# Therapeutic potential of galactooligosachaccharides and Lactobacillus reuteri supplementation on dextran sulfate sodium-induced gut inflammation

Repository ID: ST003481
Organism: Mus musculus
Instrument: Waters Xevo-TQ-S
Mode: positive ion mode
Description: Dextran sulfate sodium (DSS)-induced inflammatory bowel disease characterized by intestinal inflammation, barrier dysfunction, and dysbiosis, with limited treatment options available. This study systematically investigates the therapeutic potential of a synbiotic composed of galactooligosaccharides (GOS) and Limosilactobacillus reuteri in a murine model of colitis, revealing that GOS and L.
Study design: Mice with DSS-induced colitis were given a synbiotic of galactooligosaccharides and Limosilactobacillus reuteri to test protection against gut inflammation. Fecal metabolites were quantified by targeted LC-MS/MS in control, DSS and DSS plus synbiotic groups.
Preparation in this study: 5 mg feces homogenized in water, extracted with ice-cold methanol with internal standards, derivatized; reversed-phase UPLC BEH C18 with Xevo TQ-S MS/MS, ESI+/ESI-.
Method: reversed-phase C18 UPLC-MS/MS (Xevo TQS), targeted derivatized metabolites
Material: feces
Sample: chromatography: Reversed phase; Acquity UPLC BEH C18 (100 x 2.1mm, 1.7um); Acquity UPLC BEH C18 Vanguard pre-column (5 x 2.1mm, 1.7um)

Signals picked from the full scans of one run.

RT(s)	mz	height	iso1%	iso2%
473	286.000	4.9e3	-	-
475	323.000	2.9e3	-	-
477	295.200	8.3e3	-	-
484	286.000	4.8e4	-	-
487	426.300	1.1e4	-	-
487	295.200	7.5e3	-	-
487	323.000	3.1e4	-	-
489	132.000	2.4e4	-	-
491	423.300	7.5e3	-	-
493	459.200	1.4e4	-	-
493	286.000	1.3e4	-	-
494	132.000	1.3e4	-	-
497	426.300	1.6e4	-	-
498	295.200	6.0e3	-	-
500	459.200	2.6e4	-	-
500	132.000	1.8e4	-	-
500	286.000	4.6e3	-	-
502	423.300	3.9e3	-	-
503	323.000	5.2e3	-	-
505	426.300	1.1e4	-	-
506	459.200	9.8e3	-	-
506	423.300	3.9e3	-	-
510	323.000	1.5e4	-	-
510	132.000	2.0e4	-	-
517	459.200	2.3e4	-	-
519	323.000	3.0e4	-	-
520	295.200	1.0e4	-	-
522	132.000	1.6e4	-	-
525	286.000	4.6e3	-	-
526	459.200	1.4e4	-	-
527	426.300	6.4e3	-	-
530	295.200	7.0e3	-	-
531	426.300	1.0e4	-	-
531	459.200	9.0e3	-	-
531	286.000	5.8e3	-	-
532	132.000	2.1e4	-	-
533	323.000	2.4e3	-	-
535	323.000	4.3e3	-	-
538	423.300	5.0e3	-	-
